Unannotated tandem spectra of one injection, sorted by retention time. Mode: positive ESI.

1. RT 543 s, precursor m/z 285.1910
93.0722 -> I=17, 105.0735 -> I=34,
107.0863 -> I=27, 109.1052 -> I=19,
119.0877 -> I=31, 121.1024 -> I=100,
131.0870 -> I=52, 134.0442 -> I=17,
135.1190 -> I=23, 145.1043 -> I=33,
147.1172 -> I=25, 159.1153 -> I=17,
162.0926 -> I=41, 171.1165 -> I=16,
173.0964 -> I=24, 173.1292 -> I=17,
202.1009 -> I=22, 211.1487 -> I=19,
215.1472 -> I=18, 228.1728 -> I=20,
243.1745 -> I=39, 267.2164 -> I=17

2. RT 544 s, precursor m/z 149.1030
65.0392 -> I=5, 77.0399 -> I=52,
78.0401 -> I=4, 79.0598 -> I=26,
91.0513 -> I=21, 91.0566 -> I=91,
93.0665 -> I=4, 95.0820 -> I=5,
102.0486 -> I=12, 103.0536 -> I=10,
104.0521 -> I=7, 104.0582 -> I=15,
105.0717 -> I=100, 107.0469 -> I=4,
107.0843 -> I=5, 117.0634 -> I=4,
117.0724 -> I=6, 119.0783 -> I=10,
119.0869 -> I=31, 121.0977 -> I=14,
122.1065 -> I=5, 123.0118 -> I=5

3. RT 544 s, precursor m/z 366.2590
107.0872 -> I=15, 109.1100 -> I=23,
121.0983 -> I=15, 123.1184 -> I=24,
124.0144 -> I=15, 135.1161 -> I=31,
147.1256 -> I=17, 149.1314 -> I=100,
149.1401 -> I=16, 157.0826 -> I=56,
165.0602 -> I=21, 198.9735 -> I=14,
223.1701 -> I=13, 254.2305 -> I=30,
255.0865 -> I=82, 266.1772 -> I=22,
277.2188 -> I=15, 321.2642 -> I=16,
325.2467 -> I=17, 326.1976 -> I=18,
326.2588 -> I=16, 349.1841 -> I=16

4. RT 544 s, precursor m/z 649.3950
232.1178 -> I=43, 267.1328 -> I=100,
330.3359 -> I=64, 344.2324 -> I=46,
362.1389 -> I=48, 380.2178 -> I=31,
381.1280 -> I=32, 410.2075 -> I=33,
415.1988 -> I=53, 415.7118 -> I=46,
422.2725 -> I=31, 437.3246 -> I=55,
469.9360 -> I=38, 508.8223 -> I=71,
522.2485 -> I=43, 533.3428 -> I=45,
543.6232 -> I=34, 587.7900 -> I=52,
590.3854 -> I=49, 605.3799 -> I=48,
632.3385 -> I=54, 643.4114 -> I=70

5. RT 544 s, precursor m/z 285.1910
91.0536 -> I=33, 105.0717 -> I=100,
107.0894 -> I=37, 121.0639 -> I=62,
121.0999 -> I=70, 121.1063 -> I=53,
131.0870 -> I=62, 133.0999 -> I=35,
135.0803 -> I=37, 145.0634 -> I=40,
147.1251 -> I=34, 157.1020 -> I=54,
159.0804 -> I=41, 162.0934 -> I=35,
173.0938 -> I=51, 173.1333 -> I=96,
197.1326 -> I=43, 211.1519 -> I=32,
215.1535 -> I=65, 216.1817 -> I=33,
243.1757 -> I=61, 253.1091 -> I=45

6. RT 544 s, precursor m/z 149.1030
65.0369 -> I=5, 65.0425 -> I=8,
77.0367 -> I=18, 77.0418 -> I=18,
78.0446 -> I=6, 79.0554 -> I=36,
91.0538 -> I=100, 92.0522 -> I=6,
93.0676 -> I=5, 93.0777 -> I=18,
94.0698 -> I=6, 94.0791 -> I=11,
103.0555 -> I=45, 105.0653 -> I=21,
105.0742 -> I=47, 107.0868 -> I=4,
110.0210 -> I=5, 117.0722 -> I=14,
117.0828 -> I=12, 119.0857 -> I=34,
120.0901 -> I=4, 121.0977 -> I=4

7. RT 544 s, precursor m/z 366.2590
121.1049 -> I=48, 123.0843 -> I=16,
123.1231 -> I=16, 138.9999 -> I=26,
139.0749 -> I=23, 139.0829 -> I=24,
147.0805 -> I=16, 149.1327 -> I=58,
150.1403 -> I=30, 157.0868 -> I=31,
160.1029 -> I=21, 180.1074 -> I=16,
181.1642 -> I=19, 216.1243 -> I=24,
251.1261 -> I=16, 254.2256 -> I=15,
255.0828 -> I=100, 255.0936 -> I=51,
257.2256 -> I=28, 320.2546 -> I=15,
325.1986 -> I=19, 356.0847 -> I=16

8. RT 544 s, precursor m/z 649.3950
123.1159 -> I=31, 247.1716 -> I=26,
304.1458 -> I=49, 310.1747 -> I=100,
338.2130 -> I=26, 349.3469 -> I=28,
359.1902 -> I=31, 367.1430 -> I=26,
367.2377 -> I=28, 415.3109 -> I=29,
419.2133 -> I=30, 425.0410 -> I=31,
468.2504 -> I=28, 471.2944 -> I=31,
481.7978 -> I=49, 499.3492 -> I=34,
566.0978 -> I=31, 589.3664 -> I=27,
609.2843 -> I=42, 610.1219 -> I=42,
638.2273 -> I=31, 642.1573 -> I=58

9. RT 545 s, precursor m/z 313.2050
57.0740 -> I=37, 91.0687 -> I=44,
93.0754 -> I=49, 105.0676 -> I=35,
111.0398 -> I=35, 117.0698 -> I=32,
129.0726 -> I=53, 131.0858 -> I=31,
132.0825 -> I=36, 158.0939 -> I=48,
179.1466 -> I=33, 213.0729 -> I=37,
214.1314 -> I=100, 214.1707 -> I=64,
215.1699 -> I=39, 232.0732 -> I=37,
240.7501 -> I=32, 245.2129 -> I=61,
254.1091 -> I=36, 262.1598 -> I=39,
298.2603 -> I=55, 299.0570 -> I=32

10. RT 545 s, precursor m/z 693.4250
158.1029 -> I=36, 167.1115 -> I=42,
177.1301 -> I=28, 207.0654 -> I=82,
225.1860 -> I=28, 256.1511 -> I=43,
258.1233 -> I=33, 263.0989 -> I=100,
343.2343 -> I=49, 373.2425 -> I=27,
374.1712 -> I=31, 382.1559 -> I=35,
465.2040 -> I=28, 556.2754 -> I=40,
576.1098 -> I=38, 585.8728 -> I=56,
587.7360 -> I=33, 589.8162 -> I=28,
650.4017 -> I=28, 663.3894 -> I=35,
676.3925 -> I=49, 685.4424 -> I=67

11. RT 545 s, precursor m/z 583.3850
95.0902 -> I=4, 101.0598 -> I=100,
102.0607 -> I=6, 117.0969 -> I=6,
163.1557 -> I=5, 175.1297 -> I=6,
255.2338 -> I=3, 295.1883 -> I=4,
311.1454 -> I=6, 317.2140 -> I=4,
337.2289 -> I=4, 379.1350 -> I=3,
395.1779 -> I=4, 403.2611 -> I=4,
484.3154 -> I=3, 485.1913 -> I=3,
493.1525 -> I=4, 502.3323 -> I=4,
540.3272 -> I=4

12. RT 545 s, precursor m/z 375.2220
137.1337 -> I=43, 161.0687 -> I=51,
177.1763 -> I=49, 188.1207 -> I=100,
208.1282 -> I=48, 217.1615 -> I=52,
247.0517 -> I=42, 247.2128 -> I=44,
249.1479 -> I=42, 262.8470 -> I=80,
271.1991 -> I=71, 278.1709 -> I=42,
287.2319 -> I=98, 288.2328 -> I=61,
288.2540 -> I=51, 302.2624 -> I=91,
306.1554 -> I=48, 307.1670 -> I=44,
320.2309 -> I=100, 357.2355 -> I=45,
357.2543 -> I=49, 358.1609 -> I=69

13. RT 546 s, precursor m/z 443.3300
121.0306 -> I=3, 164.1255 -> I=4,
177.0973 -> I=9, 185.0951 -> I=3,
217.1877 -> I=4, 241.1327 -> I=4,
252.2503 -> I=3, 315.2005 -> I=4,
324.3257 -> I=100, 325.3251 -> I=8,
325.3397 -> I=8, 358.1333 -> I=3,
361.1460 -> I=4, 362.1552 -> I=6,
368.3178 -> I=50, 369.3126 -> I=3,
403.2077 -> I=4, 416.2170 -> I=5,
443.3353 -> I=15

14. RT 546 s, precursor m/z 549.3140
189.0959 -> I=57, 202.1100 -> I=62,
205.1698 -> I=69, 286.1632 -> I=74,
303.1600 -> I=64, 333.1693 -> I=62,
333.2012 -> I=78, 339.2712 -> I=79,
360.2489 -> I=57, 373.1452 -> I=60,
380.1930 -> I=58, 405.2781 -> I=86,
407.1947 -> I=64, 411.2451 -> I=68,
419.2257 -> I=83, 439.2607 -> I=85,
486.2905 -> I=72, 509.2718 -> I=68,
510.2471 -> I=69, 522.9199 -> I=68,
529.3160 -> I=100, 532.3292 -> I=57

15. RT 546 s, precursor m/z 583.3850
101.0599 -> I=100, 101.0659 -> I=26,
103.0700 -> I=5, 107.0929 -> I=6,
155.1148 -> I=4, 210.1516 -> I=3,
216.1790 -> I=4, 388.2536 -> I=4,
414.6817 -> I=5, 493.2934 -> I=4

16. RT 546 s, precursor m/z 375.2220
108.0486 -> I=35, 123.0847 -> I=21,
168.9822 -> I=22, 174.1123 -> I=24,
263.0145 -> I=21, 287.2307 -> I=55,
288.2180 -> I=20, 293.1815 -> I=24,
293.1958 -> I=46, 294.1181 -> I=24,
301.2378 -> I=24, 307.1689 -> I=29,
312.2161 -> I=30, 315.1989 -> I=27,
317.2062 -> I=48, 319.2057 -> I=29,
334.1494 -> I=40, 335.2050 -> I=24,
357.2352 -> I=100, 358.1406 -> I=27,
358.2634 -> I=33, 375.2164 -> I=38

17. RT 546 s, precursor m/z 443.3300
324.3271 -> I=100, 325.3294 -> I=25,
368.3149 -> I=7, 403.2041 -> I=3,
443.3347 -> I=7

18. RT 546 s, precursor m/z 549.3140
115.0758 -> I=10, 122.0655 -> I=10,
133.0729 -> I=20, 207.0798 -> I=9,
281.0851 -> I=11, 302.2232 -> I=10,
313.7326 -> I=10, 343.1854 -> I=11,
393.2651 -> I=14, 409.1783 -> I=23,
415.2779 -> I=16, 476.3481 -> I=17,
480.0977 -> I=19, 509.2966 -> I=10,
513.3338 -> I=11, 514.2237 -> I=18,
514.2960 -> I=9, 527.8432 -> I=15,
531.3209 -> I=23, 531.3452 -> I=14,
538.7567 -> I=15, 549.3122 -> I=100

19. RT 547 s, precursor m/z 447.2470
147.0256 -> I=37, 151.0409 -> I=52,
154.0322 -> I=43, 195.1385 -> I=71,
205.1394 -> I=46, 217.1127 -> I=45,
261.1511 -> I=67, 261.1802 -> I=41,
264.0895 -> I=47, 281.0829 -> I=43,
283.0662 -> I=60, 315.1941 -> I=43,
359.2671 -> I=100, 360.2679 -> I=49,
363.2642 -> I=41, 375.6983 -> I=86,
385.2729 -> I=38, 389.2580 -> I=44,
429.2525 -> I=77, 429.2710 -> I=53,
430.2584 -> I=91, 430.3336 -> I=65

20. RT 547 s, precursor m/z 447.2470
109.0648 -> I=47, 180.0048 -> I=45,
219.1016 -> I=53, 236.2129 -> I=49,
246.1524 -> I=48, 251.1389 -> I=69,
286.2154 -> I=46, 305.1340 -> I=48,
313.1615 -> I=67, 331.1836 -> I=48,
335.1846 -> I=47, 352.2937 -> I=65,
359.2557 -> I=79, 365.2085 -> I=41,
370.2700 -> I=71, 387.2249 -> I=47,
389.2243 -> I=54, 389.2624 -> I=74,
406.2648 -> I=100, 407.2676 -> I=67,
429.2661 -> I=99, 430.2852 -> I=45

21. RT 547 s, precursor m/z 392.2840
95.0874 -> I=6, 123.1149 -> I=5,
150.1340 -> I=5, 152.1111 -> I=6,
189.1265 -> I=5, 223.1124 -> I=5,
263.1843 -> I=5, 264.2354 -> I=12,
265.2340 -> I=8, 274.2071 -> I=5,
280.1754 -> I=6, 292.2261 -> I=53,
294.2105 -> I=6, 310.2354 -> I=7,
351.1567 -> I=5, 351.1933 -> I=6,
357.2789 -> I=5, 374.3062 -> I=100,
375.2991 -> I=15, 375.3175 -> I=12,
377.2669 -> I=9, 392.2877 -> I=5

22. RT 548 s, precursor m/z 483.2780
81.0698 -> I=35, 85.1047 -> I=37,
115.0846 -> I=43, 138.9513 -> I=31,
182.0866 -> I=39, 195.1427 -> I=34,
213.0568 -> I=36, 220.1051 -> I=30,
283.1567 -> I=44, 341.8105 -> I=33,
359.7376 -> I=39, 361.0883 -> I=36,
374.2383 -> I=36, 378.2508 -> I=30,
399.3672 -> I=29, 420.7238 -> I=40,
432.7582 -> I=40, 443.1352 -> I=36,
443.2539 -> I=30, 447.2903 -> I=34,
465.2263 -> I=45, 469.7814 -> I=100

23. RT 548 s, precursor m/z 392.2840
109.1016 -> I=11, 115.0864 -> I=12,
123.0917 -> I=11, 135.0789 -> I=9,
150.1217 -> I=9, 154.1174 -> I=9,
181.1315 -> I=13, 223.1205 -> I=9,
237.1533 -> I=9, 264.2304 -> I=32,
281.1789 -> I=9, 292.2257 -> I=100,
292.2406 -> I=21, 293.2342 -> I=19,
309.2079 -> I=9, 331.2686 -> I=19,
333.2439 -> I=15, 336.1854 -> I=13,
346.3174 -> I=13, 374.3097 -> I=95,
375.2992 -> I=14, 375.3176 -> I=27

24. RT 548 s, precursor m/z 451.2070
81.0765 -> I=37, 100.1143 -> I=35,
164.1177 -> I=27, 210.1074 -> I=36,
241.1136 -> I=27, 257.0863 -> I=44,
263.1690 -> I=42, 266.1786 -> I=27,
295.2487 -> I=100, 309.1437 -> I=40,
311.1928 -> I=70, 320.2421 -> I=67,
338.1299 -> I=28, 343.1157 -> I=34,
369.1543 -> I=96, 370.1483 -> I=28,
390.2547 -> I=29, 405.2956 -> I=34,
406.2567 -> I=37, 411.2504 -> I=31,
426.2534 -> I=30, 433.2803 -> I=32

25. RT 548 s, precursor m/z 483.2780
85.1030 -> I=76, 107.0513 -> I=60,
135.0808 -> I=84, 136.0513 -> I=89,
137.0649 -> I=84, 163.1592 -> I=100,
177.1178 -> I=56, 192.0725 -> I=58,
199.1555 -> I=71, 259.1628 -> I=60,
259.1758 -> I=85, 262.2241 -> I=63,
266.1229 -> I=68, 281.3185 -> I=65,
314.8767 -> I=95, 315.2278 -> I=100,
325.1268 -> I=68, 385.2588 -> I=79,
389.2556 -> I=65, 423.3355 -> I=73,
425.2860 -> I=95, 453.2287 -> I=58

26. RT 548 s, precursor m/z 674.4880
89.0567 -> I=8, 112.1083 -> I=12,
117.0911 -> I=100, 175.1344 -> I=34,
228.1058 -> I=19, 233.1775 -> I=23,
331.1546 -> I=13, 367.2895 -> I=13,
451.7475 -> I=10, 491.2379 -> I=13,
492.2354 -> I=10, 540.3433 -> I=9,
599.3904 -> I=10, 612.7098 -> I=7,
621.3218 -> I=13, 626.3077 -> I=8,
633.2374 -> I=8, 656.3828 -> I=13,
657.5214 -> I=10, 659.3000 -> I=8,
660.9296 -> I=8, 674.4813 -> I=10

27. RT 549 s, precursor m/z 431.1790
119.0846 -> I=5, 149.0239 -> I=6,
171.0049 -> I=7, 171.0578 -> I=9,
171.0641 -> I=23, 171.0740 -> I=8,
189.0224 -> I=9, 203.1239 -> I=5,
257.0792 -> I=11, 275.1717 -> I=5,
301.1434 -> I=14, 319.0587 -> I=4,
319.0830 -> I=100, 320.0815 -> I=18,
343.2727 -> I=7, 349.2285 -> I=6,
369.2029 -> I=39, 370.2090 -> I=10,
371.1867 -> I=19, 373.2383 -> I=11,
377.2403 -> I=5, 414.2631 -> I=5

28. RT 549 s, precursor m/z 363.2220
97.0681 -> I=61, 109.1004 -> I=51,
123.0880 -> I=53, 138.1277 -> I=57,
139.0775 -> I=38, 149.0220 -> I=68,
157.1115 -> I=38, 161.1333 -> I=41,
172.1416 -> I=38, 183.0487 -> I=45,
183.1170 -> I=51, 185.1423 -> I=100,
189.1351 -> I=39, 201.1051 -> I=46,
221.1621 -> I=64, 243.1018 -> I=43,
283.1760 -> I=72, 299.2291 -> I=93,
305.2055 -> I=80, 317.2555 -> I=43,
345.2371 -> I=61, 363.2177 -> I=65

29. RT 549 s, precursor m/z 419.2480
100.1116 -> I=37, 105.0752 -> I=41,
180.1241 -> I=52, 205.1637 -> I=30,
209.1434 -> I=35, 260.1756 -> I=29,
265.1110 -> I=29, 285.1905 -> I=35,
293.2166 -> I=33, 311.2143 -> I=39,
321.2047 -> I=35, 331.2582 -> I=100,
358.3043 -> I=43, 359.2029 -> I=33,
359.2285 -> I=31, 361.2338 -> I=50,
361.2496 -> I=38, 361.2746 -> I=31,
385.2319 -> I=56, 401.2617 -> I=37,
401.2940 -> I=36, 404.2830 -> I=50

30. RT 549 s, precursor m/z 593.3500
97.0181 -> I=37, 100.1150 -> I=23,
137.0688 -> I=32, 159.1182 -> I=23,
268.1377 -> I=28, 293.1705 -> I=33,
315.1024 -> I=23, 345.2676 -> I=23,
348.2458 -> I=25, 363.2132 -> I=100,
367.2119 -> I=27, 396.1060 -> I=82,
408.1361 -> I=32, 421.1158 -> I=38,
436.2459 -> I=29, 471.8792 -> I=24,
482.2537 -> I=84, 491.2445 -> I=69,
506.3643 -> I=37, 521.2448 -> I=28,
525.2392 -> I=56, 552.3502 -> I=28

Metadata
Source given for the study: cover crops
Preparation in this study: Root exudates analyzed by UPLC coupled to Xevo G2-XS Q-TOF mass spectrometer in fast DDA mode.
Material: root exudate
Dataset: CoverCrop RootExudates LCMS/MS DDA
